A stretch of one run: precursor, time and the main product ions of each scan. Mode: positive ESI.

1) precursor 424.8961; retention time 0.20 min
m/z,norm. int.
90.9756,0.191
96.9224,0.122
158.9615,0.100
186.9099,0.080
191.0390,0.145
191.0802,0.077
218.9183,0.340
220.9344,0.422
222.8796,0.049
224.9239,0.049
226.9534,0.128
228.9557,0.051
232.8923,0.131
254.9022,0.118
288.9231,1.000
308.8435,0.049
357.8444,0.055
381.0252,0.374

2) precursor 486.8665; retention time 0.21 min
m/z,norm. int.
80.9492,0.164
90.9768,0.375
96.9221,0.327
98.9176,0.188
112.8979,0.106
158.9639,0.551
216.9236,1.000
218.9208,0.134
226.9504,0.801
232.8969,0.171
234.8967,0.272
280.8898,0.166
288.9243,0.228
294.8695,0.171
304.8934,0.104
350.8937,0.101
352.9051,0.238
354.8892,0.115

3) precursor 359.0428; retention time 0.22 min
m/z,norm. int.
96.9209,0.089
98.9193,0.079
112.8961,0.065
114.8914,0.047
160.0355,0.044
180.0961,0.034
182.0573,0.030
199.9906,0.072
204.0262,0.085
242.8382,0.031
243.0325,0.041
255.0406,0.052
257.0539,0.031
269.0505,0.241
270.0533,0.052
301.0334,0.047
315.0533,0.033
359.0432,1.000

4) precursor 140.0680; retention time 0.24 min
m/z,norm. int.
80.9479,0.170
82.9450,0.230
96.0782,0.151
138.0515,0.058
140.0668,1.000

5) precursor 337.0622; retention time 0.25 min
m/z,norm. int.
132.0029,0.039
138.0526,0.023
146.0192,0.018
175.0465,0.019
178.0078,0.021
182.0403,0.013
203.0771,0.062
204.0238,0.134
205.0250,0.015
217.0570,0.025
221.0860,0.018
233.0513,0.033
247.0640,0.029
261.0464,0.021
279.0558,0.144
280.0590,0.023
293.0692,0.035
337.0617,1.000

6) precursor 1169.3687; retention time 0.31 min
m/z,norm. int.
160.0588,0.019
293.0981,1.000
294.1017,0.103
295.1044,0.017
585.1875,0.164
586.1896,0.029
587.1921,0.013
877.2834,0.038
878.2791,0.023

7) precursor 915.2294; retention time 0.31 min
m/z,norm. int.
225.0511,0.017
269.0433,0.017
287.0561,0.081
293.0953,0.076
305.0670,0.023
315.0826,0.022
331.0508,0.809
332.0554,0.051
333.0519,0.056
337.0637,0.058
349.0544,0.039
350.0704,0.016
623.1354,1.000
624.0489,0.017
624.1404,0.179
625.1324,0.048
626.1459,0.022
629.1425,0.036

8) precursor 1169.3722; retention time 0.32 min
m/z,norm. int.
160.0607,0.030
293.0251,0.012
293.0980,1.000
294.1017,0.115
295.0975,0.015
315.0764,0.020
585.1912,0.116
586.1928,0.031
877.2889,0.026
878.2983,0.014

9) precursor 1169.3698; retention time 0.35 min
m/z,norm. int.
160.0594,0.029
293.0987,1.000
294.1012,0.103
295.1054,0.026
585.1882,0.174
586.1911,0.042
877.2736,0.034

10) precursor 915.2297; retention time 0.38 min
m/z,norm. int.
203.1065,0.024
225.0516,0.030
269.0459,0.021
287.0543,0.048
293.0974,0.052
294.1012,0.016
315.0872,0.038
331.0466,0.660
332.0501,0.077
333.0457,0.024
337.0595,0.023
349.0525,0.118
623.1355,1.000
624.1337,0.297
625.1396,0.053
627.1307,0.058
629.1539,0.036
629.9865,0.023

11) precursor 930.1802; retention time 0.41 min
m/z,norm. int.
160.0599,0.125
293.0649,0.037
293.0967,1.000
294.1019,0.110
294.1549,0.024
294.8039,0.025
315.0804,0.056
569.9495,0.029
590.3416,0.019
636.1040,0.026
638.1004,0.156
639.0397,0.025
639.1619,0.032
661.0872,0.020
673.0869,0.023
673.1419,0.019
698.0047,0.021
930.1866,0.027

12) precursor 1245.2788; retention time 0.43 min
m/z,norm. int.
293.0999,0.640
315.0811,0.987
607.1723,0.084
609.1354,0.104
629.1113,0.057
658.1486,0.073
660.0820,0.248
661.0800,1.000
662.0793,0.198
663.1297,0.146
664.0973,0.060
667.1073,0.068
676.0242,0.070
743.0941,0.073
952.1941,0.217
953.1648,0.248
954.9553,0.099
958.1577,0.068

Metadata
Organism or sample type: Homo sapiens
MS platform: maXis
Study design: Human blood plasma was collected over time after a dose of probe drugs (omeprazole, dextromethorphan, caffeine, midazolam) before and after antibiotic treatment to test how the gut microbiome affects drug metabolism. The data also serve to test ion identity networking.
Preparation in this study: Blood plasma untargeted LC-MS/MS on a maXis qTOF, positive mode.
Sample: clinical group: before antibiotics; material: blood plasma; time: 300 min after dosing; treatment: probe drugs (omeprazole, dextromethorphan, caffeine, midazolam)
Project: INN - Drug Metabolism Blood
